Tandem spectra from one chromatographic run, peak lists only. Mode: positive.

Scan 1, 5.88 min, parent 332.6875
Product m/z|RelativeIntensity
93.0690|19
109.0998|14
137.1335|14
139.0546|16
197.1026|22
199.1062|15
218.1544|20
223.1006|23
230.1171|15
231.1301|17
244.1248|17
254.1295|26
254.1516|15
262.1407|29
271.1473|76
280.1472|37
309.6716|100
313.1820|34
321.1828|57
321.6879|39
322.1800|18
323.1401|28

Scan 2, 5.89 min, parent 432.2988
Product m/z|RelativeIntensity
88.0191|3
119.0339|4
135.1198|4
136.0607|48
137.0457|100
138.0492|3
142.1218|6
193.1009|3
279.1922|3
279.2306|6
327.2763|3
356.2566|3
367.1673|3
385.2521|4
389.2707|3
404.3158|3
412.2999|3
414.2965|5
414.3279|3
416.2692|3
430.2938|4
432.3018|94

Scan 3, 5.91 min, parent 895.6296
Product m/z|RelativeIntensity
81.0706|11
135.1196|14
161.1339|12
175.1508|20
221.1572|12
231.1380|13
357.2370|18
357.2797|46
358.2850|26
375.2896|11
421.3123|12
439.3232|28
449.3050|16
467.3144|67
468.3192|12
485.3267|60
486.3336|18
501.3177|14
503.3401|100
504.3368|19
599.3892|15
849.4224|12

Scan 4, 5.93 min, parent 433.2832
Product m/z|RelativeIntensity
123.1205|6
136.0613|41
137.0458|100
138.0488|5
147.1144|7
185.1361|7
199.1673|6
229.1565|6
279.2362|10
355.2562|6
373.1524|8
392.1992|6
397.3249|5
413.2980|6
415.2734|10
415.3217|7
417.2189|9
417.3693|5
418.3537|7
431.2767|43
431.3244|6
433.2806|69

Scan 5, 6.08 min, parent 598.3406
Product m/z|RelativeIntensity
146.0596|9
159.1142|8
162.0549|85
163.0574|4
185.1328|4
187.1501|4
190.0498|34
208.0610|100
209.0666|12
337.2611|5
355.2636|7
356.2688|4
391.2879|6
439.3724|4
457.2571|12
457.3688|5
458.2588|5
500.3620|5
595.3196|5
596.2846|22
596.3666|7
598.3362|16

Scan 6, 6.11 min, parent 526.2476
Product m/z|RelativeIntensity
123.1191|4
133.0986|5
151.0755|6
154.0594|6
173.1281|4
197.0801|100
198.0866|5
206.0518|6
231.1020|10
237.1125|9
276.1253|5
342.1716|4
345.2627|4
383.2241|5
506.3359|5
508.2338|5
523.2956|4
523.3580|10
523.4220|7
524.2822|7
524.3700|5
526.2504|39

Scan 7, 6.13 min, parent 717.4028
Product m/z|RelativeIntensity
133.1020|2
179.0409|1
184.0815|1
225.1150|2
243.1207|10
255.1332|3
267.1128|1
273.1733|3
274.1765|3
275.1756|2
295.1503|5
296.1587|1
439.3653|2
445.2398|13
446.2508|3
453.3384|1
497.2727|9
498.2642|2
654.5601|2
714.4466|2
715.3391|3
717.4045|100

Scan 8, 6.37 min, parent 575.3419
Product m/z|RelativeIntensity
149.0971|16
167.1098|11
203.1279|19
211.1432|12
283.1537|13
312.2909|25
313.2971|11
316.2886|11
337.1990|21
351.2125|12
355.2087|22
369.2233|11
373.2239|100
387.2389|21
557.3336|11
563.2639|19
563.7679|34
564.2741|17
572.2879|11
572.4130|21
573.4044|13
575.3491|19

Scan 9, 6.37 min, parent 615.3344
Product m/z|RelativeIntensity
128.0731|4
191.1807|5
221.0462|4
225.1041|5
274.0692|6
277.1947|5
280.2672|4
316.2856|13
342.3011|6
413.1646|4
413.2072|5
423.2275|4
516.3127|4
552.2618|4
555.3348|4
568.2603|9
595.3091|7
612.3795|6
612.4246|6
613.3635|8
613.3994|6
615.3331|100

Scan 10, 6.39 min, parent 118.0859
Product m/z|RelativeIntensity
99.0032|4
118.0859|100

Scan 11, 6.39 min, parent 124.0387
Product m/z|RelativeIntensity
97.0277|6
124.0399|100

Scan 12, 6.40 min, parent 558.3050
Product m/z|RelativeIntensity
127.0393|7
220.0393|6
231.0231|5
249.0298|5
274.0704|16
285.2435|100
286.2480|15
305.0168|5
323.0268|6
451.0779|17
504.2651|8
505.2842|7
522.2871|7
539.2588|8
539.7651|5
540.2594|6
548.2550|29
548.7626|24
549.2631|7
555.3862|7
556.3969|5
558.3060|30

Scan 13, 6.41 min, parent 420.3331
Product m/z|RelativeIntensity
83.0488|8
109.0964|6
130.0493|9
134.0375|6
156.0669|21
252.2684|7
294.2814|12
295.2870|7
312.2937|19
324.2905|7
354.2988|7
366.2992|8
382.2968|9
384.2581|7
384.3133|15
385.3223|8
401.3430|7
402.3257|100
403.2839|10
403.3384|12
404.3216|8
418.3313|8

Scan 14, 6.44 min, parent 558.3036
Product m/z|RelativeIntensity
85.0268|4
121.0966|4
122.0609|5
127.0395|8
161.1326|4
184.0749|5
220.0392|10
229.2196|4
274.0694|13
285.2430|100
286.2459|23
323.0247|4
451.0740|13
504.2736|5
522.2706|4
539.2416|6
548.2572|23
548.7528|12
549.2597|5
555.3492|6
555.3901|6
558.3013|30

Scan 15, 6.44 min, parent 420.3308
Product m/z|RelativeIntensity
96.0404|16
116.0731|13
159.1155|17
174.0783|9
225.0176|9
269.1597|9
270.2844|11
293.2141|9
294.2817|16
295.2849|15
312.2941|24
336.2954|19
366.3084|15
384.3156|43
401.3304|11
402.3203|100
403.2856|9
403.3244|28
409.7798|14
418.2033|9
418.2702|15
418.3073|27

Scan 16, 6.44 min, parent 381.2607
Product m/z|RelativeIntensity
106.0627|6
107.0845|8
121.1019|5
135.1168|5
156.0069|6
159.0259|5
186.0629|6
224.0916|5
230.0819|6
261.2176|6
315.7286|6
327.1528|5
338.6951|5
355.7000|13
368.2088|7
369.7644|8
370.2274|5
373.7390|6
379.2156|6
379.2505|13
379.3324|6
381.2621|100

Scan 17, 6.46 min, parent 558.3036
Product m/z|RelativeIntensity
116.0686|4
121.0982|6
127.0440|5
158.0751|6
220.0338|6
274.0660|20
285.2447|100
286.2443|9
297.2465|6
305.0182|6
333.2680|6
451.0772|8
504.2675|15
505.2592|5
507.3618|5
548.2590|6
548.7544|16
549.2604|6
555.3312|14
555.4116|10
556.3575|8
558.3051|52

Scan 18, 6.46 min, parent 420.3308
Product m/z|RelativeIntensity
119.0846|17
132.0681|13
136.0485|11
177.1657|16
203.1838|14
215.1737|13
216.1461|20
247.2052|20
283.9689|15
288.2046|12
294.2910|14
300.3741|14
306.2815|12
312.2903|37
366.3042|24
384.3113|56
400.3043|34
402.3236|100
403.2338|16
403.3235|27
418.3164|69
418.4816|13

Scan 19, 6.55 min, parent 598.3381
Product m/z|RelativeIntensity
145.0978|3
159.1110|2
162.0552|49
163.0587|8
190.0507|18
208.0614|100
209.0633|9
245.1533|3
299.2598|10
304.0857|3
335.2623|8
336.2667|3
355.2647|31
356.2694|7
373.2743|3
480.2802|4
562.3203|7
580.3331|4
595.3639|3
596.3406|3
596.3779|3
598.3358|8

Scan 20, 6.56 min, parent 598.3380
Product m/z|RelativeIntensity
145.1010|3
146.0611|3
162.0554|37
163.0584|8
184.0745|3
190.0529|15
192.0654|3
208.0607|100
209.0623|7
268.0581|3
299.2588|21
304.0844|4
335.2606|5
355.2635|24
356.2663|7
562.3174|4
580.3379|3
584.3178|3
595.3414|3
595.4378|3
596.3843|3
598.3378|10

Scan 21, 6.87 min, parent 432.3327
Product m/z|RelativeIntensity
121.0999|7
132.0665|6
264.2672|12
276.2691|7
306.2798|10
308.2932|7
326.3070|8
350.3060|6
366.2970|19
367.3015|7
378.3067|13
384.3149|9
396.3134|43
397.3131|13
398.3274|17
412.2752|6
413.2324|7
414.3205|46
415.3268|11
416.3363|36
417.3405|8
432.3340|100

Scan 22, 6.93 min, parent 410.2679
Product m/z|RelativeIntensity
83.0837|7
97.0244|4
114.0910|3
119.0844|6
201.1653|8
238.2545|45
239.2646|4
256.2644|17
276.1615|3
339.2229|3
357.2864|6
367.2296|5
376.2757|4
382.7855|3
392.2531|4
392.3409|4
394.2966|3
395.2878|6
401.2057|3
408.2711|3
408.3174|16
410.2696|100

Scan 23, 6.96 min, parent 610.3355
Product m/z|RelativeIntensity
122.0619|3
158.0810|7
161.1344|2
176.0902|3
220.0372|8
238.0511|3
252.2680|2
263.2333|2
274.0724|8
282.2811|16
299.2581|2
300.2912|13
301.2965|3
337.2751|100
338.2784|20
556.3065|9
557.3022|4
574.3237|5
592.3446|4
607.3379|3
608.3440|2
610.3336|32

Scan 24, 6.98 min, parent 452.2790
Product m/z|RelativeIntensity
86.0966|7
95.0823|8
104.1065|17
110.0690|10
125.0006|9
127.0739|8
131.0854|20
133.1021|8
135.1180|8
173.0235|10
184.0742|42
197.1327|9
201.1584|13
205.1597|7
280.2639|9
311.2581|100
312.2636|11
434.2614|17
437.3436|17
449.3348|11
450.3058|8
452.2845|75

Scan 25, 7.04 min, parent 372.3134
Product m/z|RelativeIntensity
109.0973|7
135.1197|8
173.0978|7
247.1680|8
262.2568|7
275.2003|8
278.2884|20
290.2807|8
313.2462|12
323.3062|12
324.2757|7
335.3049|13
337.2814|7
339.2749|7
352.2880|10
354.3002|44
355.2642|13
356.3070|7
357.2796|8
370.3231|10
370.3631|9
372.3154|100

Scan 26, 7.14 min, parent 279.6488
Product m/z|RelativeIntensity
84.0822|9
86.0951|25
104.1066|11
112.9905|18
118.9203|16
124.9994|50
136.9320|41
154.9442|11
162.9502|10
163.0132|10
166.0599|12
167.0477|12
181.0305|19
184.0719|78
185.0801|9
192.9565|14
198.9716|15
210.9737|10
228.9805|14
240.1010|100

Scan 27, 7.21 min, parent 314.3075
Product m/z|RelativeIntensity
79.0549|2
81.0662|4
83.0829|3
95.0862|4
111.1185|2
137.1310|3
146.0443|3
170.9895|3
228.1081|2
241.0550|2
251.1575|3
252.2667|3
266.2861|14
278.2928|5
280.3020|3
281.2568|3
284.1529|2
284.2049|2
296.2976|70
297.3025|15
312.2961|6
314.3083|100

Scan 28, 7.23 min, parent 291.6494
Product m/z|RelativeIntensity
86.0955|23
104.1045|46
118.9202|20
119.0209|11
124.9980|45
130.0246|12
136.9316|19
172.9531|10
177.9912|10
181.0292|18
184.0722|75
185.0705|11
186.1259|11
192.9591|15
202.0614|15
224.1333|10
227.1470|11
240.1034|100
248.1135|13
254.1092|11
269.0541|11
283.1505|38

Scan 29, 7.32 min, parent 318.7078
Product m/z|RelativeIntensity
95.0895|8
97.9910|13
119.0863|5
133.1007|5
135.1184|12
191.1498|5
216.1433|5
230.1533|6
248.1605|17
257.1609|8
266.1708|9
286.6874|19
295.6895|18
296.1933|10
305.1958|6
306.1723|7
307.2019|100
307.7054|43
308.2028|12
309.1948|6
316.2053|24
316.7075|22

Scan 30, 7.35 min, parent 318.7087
Product m/z|RelativeIntensity
99.0779|6
121.1054|7
135.1149|5
149.1286|5
159.1149|5
193.1646|6
197.0909|7
239.1547|5
266.1695|19
267.1114|5
282.2803|4
284.1953|4
295.6898|18
298.1927|5
300.2884|7
304.7007|6
307.1607|7
307.1986|100
307.7008|30
308.1977|5
310.0804|4
317.2045|13

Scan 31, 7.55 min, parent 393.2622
Product m/z|RelativeIntensity
97.0633|1
117.0683|1
119.0886|1
135.1119|1
138.0542|1
185.1314|1
209.1341|1
248.8287|1
256.1670|1
276.8568|1
289.6952|1
293.2993|2
321.2437|1
334.2979|1
335.3071|1
353.2755|2
354.2717|1
367.2033|1
391.2371|2
391.2764|1
391.3354|2
393.2618|100

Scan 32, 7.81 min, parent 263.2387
Product m/z|RelativeIntensity
93.0601|64
97.0258|45
105.0423|82
107.0796|48
119.0834|77
121.0942|55
123.1163|36
137.1312|55
145.0316|84
151.1501|48
175.1528|55
179.1835|73
223.0568|36
232.1968|27
245.2247|100
246.2317|80
259.2090|43
261.1581|73

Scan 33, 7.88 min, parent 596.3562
Product m/z|RelativeIntensity
86.0592|5
122.0595|40
123.0631|7
140.0697|20
158.0816|62
159.0843|4
176.0930|38
202.0290|4
220.0376|26
221.0446|5
276.0638|22
292.3010|6
294.0756|6
327.2869|11
464.3164|6
542.3251|100
543.3278|24
544.3334|11
546.3221|6
560.3387|16
578.3478|8
596.3552|95

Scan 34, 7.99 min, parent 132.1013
Product m/z|RelativeIntensity
86.0568|8
86.0945|100
132.1020|86

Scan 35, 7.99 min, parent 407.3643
Product m/z|RelativeIntensity
114.0870|1
123.0421|2
123.0910|1
159.1158|1
195.1142|1
223.1440|2
231.1374|1
249.2308|1
291.7005|1
306.2604|1
307.3134|21
308.3143|6
339.3115|1
371.2879|1
389.3021|1
393.7970|1
400.0370|1
403.9997|1
405.2656|2
405.3513|3
405.8066|1
407.3648|100

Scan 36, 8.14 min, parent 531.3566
Product m/z|RelativeIntensity
124.9973|2
137.1073|24
155.1177|28
156.1205|3
176.0490|2
176.9924|3
184.0754|2
195.0020|6
216.0363|2
217.0745|8
235.0839|28
236.0877|3
291.1120|6
339.2938|7
417.2387|6
424.3677|5
469.3003|2
470.2806|2
528.3240|4
528.4096|4
529.3773|4
531.3570|100

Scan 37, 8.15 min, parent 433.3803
Product m/z|RelativeIntensity
113.0591|1
123.1205|1
145.0979|1
151.1198|1
159.1115|1
184.0744|1
197.0811|2
202.1106|1
223.1440|3
224.1478|1
255.2137|2
273.2181|3
274.2271|2
321.2323|1
333.3295|15
334.3294|4
357.2927|1
415.3252|2
419.3235|2
431.3137|2
431.3607|5
433.3801|100

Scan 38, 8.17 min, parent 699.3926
Product m/z|RelativeIntensity
121.1012|2
184.0708|1
225.1118|9
229.1909|1
237.1570|1
282.2215|1
295.1521|6
313.1213|2
409.2224|2
427.2338|4
497.2729|6
498.2812|1
515.2362|2
611.3447|2
612.3344|2
639.3790|1
674.8525|1
695.4360|2
696.4692|1
696.5121|2
697.5247|27
699.3925|100

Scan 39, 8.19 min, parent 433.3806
Product m/z|RelativeIntensity
150.1176|1
161.1408|2
165.1411|1
179.1607|1
182.2223|1
207.1814|1
223.1455|3
255.2106|1
263.2372|1
273.2199|3
274.2269|1
309.2569|2
333.3285|15
334.3329|4
335.7908|1
345.6563|1
415.3232|2
419.3159|2
419.3951|1
431.3190|2
431.3534|2
433.3802|100

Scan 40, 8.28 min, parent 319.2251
Product m/z|RelativeIntensity
99.0735|3
111.0986|4
123.0809|4
134.9814|4
138.0590|3
140.9946|4
156.0425|4
165.1362|4
186.0486|4
189.0238|3
213.9581|4
246.0667|5
264.1350|5
265.1306|4
275.1534|4
282.2811|5
300.2594|4
307.1848|4
309.1891|4
311.1660|6
317.1725|4
319.2268|100

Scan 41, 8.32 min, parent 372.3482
Product m/z|RelativeIntensity
88.0731|16
141.0987|8
268.3033|8
280.2962|9
285.0143|7
292.3022|22
293.3059|13
294.3179|10
310.1647|8
310.3119|21
311.3142|12
312.7227|10
314.3534|8
328.3235|46
329.3240|18
334.6555|8
339.6782|8
354.3076|7
356.3211|8
370.2838|23
370.3362|11
372.3528|100

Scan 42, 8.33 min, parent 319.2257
Product m/z|RelativeIntensity
97.0628|3
121.0998|3
145.1034|3
146.9889|4
159.1172|3
161.1008|4
206.1718|5
215.1238|4
229.1629|3
234.2027|3
235.0926|4
235.1287|4
249.1505|4
252.1681|4
261.1072|4
263.1051|3
270.1284|3
282.2782|3
288.6860|6
306.1923|4
317.2629|3
319.2258|100

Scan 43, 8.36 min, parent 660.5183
Product m/z|RelativeIntensity
166.0494|25
184.0665|7
207.0058|8
237.1584|7
255.1685|34
281.0419|11
317.0757|13
317.1286|16
319.2254|60
320.2281|12
335.1425|14
341.3089|7
363.2547|14
364.2844|100
365.2699|71
366.2740|20
526.3054|8
604.3271|12
657.4275|66
657.5148|8
658.3822|20
658.4310|33

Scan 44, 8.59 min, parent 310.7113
Product m/z|RelativeIntensity
97.9916|8
131.0869|5
135.1171|9
149.1337|7
203.1848|6
222.1526|7
231.1610|16
240.1654|38
249.1719|13
258.1780|4
264.2721|6
287.6944|7
292.2655|85
293.2660|10
296.7024|5
297.2169|4
299.2027|100
299.7035|44
300.2071|13
308.2003|4
308.7128|5
309.1407|5

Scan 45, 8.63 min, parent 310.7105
Product m/z|RelativeIntensity
95.0835|6
97.9908|5
121.0992|5
133.0158|6
135.1161|14
161.1347|10
231.1581|14
240.1656|42
249.1687|24
287.6966|18
288.1933|8
290.7012|6
292.2674|47
293.2693|11
296.7003|8
297.7025|5
299.2027|100
299.7050|57
300.7087|6
308.2073|14
308.7113|7
310.7100|8

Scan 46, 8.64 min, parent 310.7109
Product m/z|RelativeIntensity
97.9900|10
115.9986|7
135.1189|6
147.1158|5
155.0378|8
161.1325|8
185.1056|7
195.0758|5
201.1602|7
215.1796|5
231.1593|58
240.1655|45
249.1671|17
250.1125|5
288.1963|6
292.2653|45
293.2680|5
297.2006|6
299.2000|100
299.7063|41
308.2097|11
308.7066|7

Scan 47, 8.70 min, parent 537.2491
Product m/z|RelativeIntensity
104.1086|2
123.1163|5
283.2634|17
284.2665|2
340.3208|35
341.3223|6
366.3364|2
392.1954|2
403.1991|2
404.2025|3
405.2078|7
406.2116|4
419.2195|7
420.2292|2
463.2091|3
464.2182|2
477.2252|2
478.2379|14
479.2422|5
535.3542|2
535.4460|7
537.2511|100

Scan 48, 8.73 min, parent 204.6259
Product m/z|RelativeIntensity
81.0673|20
83.0834|11
107.0838|4
111.1191|12
112.9936|11
123.1115|7
131.0007|16
149.0136|35
161.1291|6
163.0956|6
167.0220|15
173.0902|8
173.1438|10
182.1078|11
184.1149|7
185.0320|8
185.0508|5
186.0789|9
190.0408|9
193.1192|100
194.1142|8
195.1105|10

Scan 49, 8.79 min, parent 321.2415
Product m/z|RelativeIntensity
79.0540|1
84.0822|1
121.0973|1
125.1330|1
133.1006|2
144.0127|1
145.0505|2
147.9315|2
159.1151|1
172.9546|2
211.1155|1
220.0872|1
258.1559|1
258.1873|1
265.7065|1
277.2160|1
280.0528|1
288.6828|1
306.2815|1
319.2348|3
319.3215|2
321.2411|100

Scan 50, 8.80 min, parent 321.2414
Product m/z|RelativeIntensity
149.0991|1
154.9376|1
172.9487|1
184.0726|1
185.0311|1
189.0277|1
189.1631|1
191.0343|1
240.0930|1
240.1618|1
247.2054|1
249.1545|1
275.0721|1
278.2188|1
282.1420|1
289.1689|1
291.2793|1
303.0240|1
305.2523|3
319.2304|1
319.3073|1
321.2406|100

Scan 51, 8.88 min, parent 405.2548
Product m/z|RelativeIntensity
123.0419|10
163.0777|8
173.0838|5
188.1063|12
203.1176|21
213.1362|4
218.1552|4
304.1323|6
305.1246|6
332.1656|11
333.1655|9
334.1710|6
347.1719|4
349.1940|35
350.1932|15
359.1771|4
387.2851|9
388.2311|8
389.2187|5
390.2167|4
403.2483|4
405.2553|100

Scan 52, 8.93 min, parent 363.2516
Product m/z|RelativeIntensity
129.0906|2
221.0836|4
229.2052|3
239.0906|3
245.2289|2
253.2493|3
290.1369|2
291.1759|3
295.1365|3
307.1594|2
310.1895|3
310.2494|2
315.2831|3
325.7238|3
327.2801|3
329.8564|2
345.2942|3
345.3405|2
361.2323|17
361.3122|3
361.3662|10
363.2525|100

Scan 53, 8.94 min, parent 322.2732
Product m/z|RelativeIntensity
108.0415|5
111.0437|5
119.0843|11
121.1020|10
131.0872|6
137.0903|7
145.0503|6
147.1085|5
151.1091|5
161.1342|7
163.1499|6
180.1009|8
219.0528|7
221.2035|5
231.1807|5
260.2087|8
280.8813|8
292.1953|17
293.1949|6
307.1705|6
307.6916|7
322.2708|100

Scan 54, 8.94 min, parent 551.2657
Product m/z|RelativeIntensity
121.1023|2
125.0034|3
184.0723|6
382.3959|2
393.2070|4
421.2007|3
423.2554|3
432.0615|2
435.2141|3
449.2376|5
451.2427|4
495.2658|3
496.2735|3
507.2382|3
523.2701|13
524.2717|6
536.2448|3
548.3083|7
548.3757|6
549.3885|6
549.4355|3
551.2650|100

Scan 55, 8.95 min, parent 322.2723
Product m/z|RelativeIntensity
107.0862|5
119.0784|5
137.0631|10
138.0645|5
139.0225|5
151.1148|5
175.1533|5
181.0882|5
193.1609|5
273.1171|5
275.1955|6
276.1274|7
277.1786|15
283.1682|5
292.1919|11
300.1646|5
300.6993|5
303.1939|6
309.2099|8
316.0360|5
320.3079|6
322.2738|100

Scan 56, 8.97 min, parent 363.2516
Product m/z|RelativeIntensity
139.1418|4
158.0384|4
179.1166|4
185.1026|4
189.1226|5
221.0827|7
222.0435|4
240.0903|8
249.1585|5
305.6870|7
308.6681|7
309.1516|4
321.2434|4
336.2197|5
345.3073|4
355.2121|4
361.1729|4
361.2364|47
361.2751|7
361.3211|8
361.3699|11
363.2498|100

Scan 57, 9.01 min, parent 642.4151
Product m/z|RelativeIntensity
109.0983|3
122.0598|15
142.0277|5
147.1141|7
149.1340|5
158.0808|4
161.1336|8
162.1364|4
175.1538|6
176.0910|4
201.1670|4
215.1808|5
220.0377|95
221.0396|11
238.0480|31
256.0573|10
274.0699|100
275.0758|8
369.3521|21
370.3627|6
640.4490|4
642.4156|58

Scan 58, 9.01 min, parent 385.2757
Product m/z|RelativeIntensity
91.0526|8
117.0680|7
121.1068|7
123.1208|5
131.0842|9
133.1005|11
134.0442|5
135.1135|7
173.0692|6
189.0078|6
211.1478|5
245.2261|8
251.1073|6
313.0978|6
336.1690|7
342.2321|8
370.2834|7
383.1635|6
383.2466|10
383.3562|10
383.7428|8
385.2739|100

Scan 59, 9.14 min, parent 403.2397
Product m/z|RelativeIntensity
174.0909|8
188.1047|15
201.1152|6
202.1185|5
213.1173|6
216.1363|7
228.1390|19
277.2212|4
323.2619|5
333.1567|6
345.1632|6
345.1981|6
347.1723|5
359.1756|6
369.3018|5
372.1877|5
373.1933|16
388.2176|6
401.2175|6
401.2680|100
401.3309|5
403.2395|92

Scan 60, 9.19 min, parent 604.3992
Product m/z|RelativeIntensity
137.0587|2
173.0248|2
198.0557|8
216.0643|100
217.0676|4
279.2309|1
337.2063|1
374.2551|1
389.3351|2
424.2899|1
425.2865|1
425.3350|1
433.2013|1
447.2202|2
519.2432|1
520.2344|1
548.2350|2
579.2572|2
601.3992|2
602.4402|3
602.5031|1
604.4033|7

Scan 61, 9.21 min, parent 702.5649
Product m/z|RelativeIntensity
184.0732|1
189.1064|1
263.2326|1
347.1979|2
347.2543|2
348.2191|1
348.2897|100
349.2919|19
350.2945|2
355.2644|1
374.2621|2
375.2969|1
377.2680|44
378.2712|9
379.2817|1
405.1733|1
407.3251|1
698.4069|1
699.4386|1
700.5195|1
702.5662|1

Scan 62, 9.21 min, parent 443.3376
Product m/z|RelativeIntensity
86.0950|2
109.1024|6
123.1107|4
135.1179|6
147.1132|2
149.1344|3
163.1500|4
175.1491|3
189.1642|3
193.1574|2
219.1730|2
221.1974|3
255.2066|3
377.2715|5
395.2984|3
423.3748|4
424.3712|8
425.3866|6
441.2980|21
441.3712|5
441.4120|3
443.3368|100

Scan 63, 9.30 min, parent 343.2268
Product m/z|RelativeIntensity
86.0939|6
93.0679|3
95.0841|7
97.1007|3
121.0998|5
123.1132|3
132.0968|3
135.1179|3
177.1237|2
191.1802|3
251.2323|3
261.2223|5
277.2193|9
282.2829|10
307.2177|3
307.2609|16
308.2688|4
323.2625|4
324.2880|7
341.1853|8
341.2701|2
343.2265|100

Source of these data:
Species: Mus musculus
MS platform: maXis
Preparation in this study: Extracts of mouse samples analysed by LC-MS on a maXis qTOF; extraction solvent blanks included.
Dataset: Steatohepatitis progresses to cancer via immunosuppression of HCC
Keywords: HCC, NAFLD, NASH
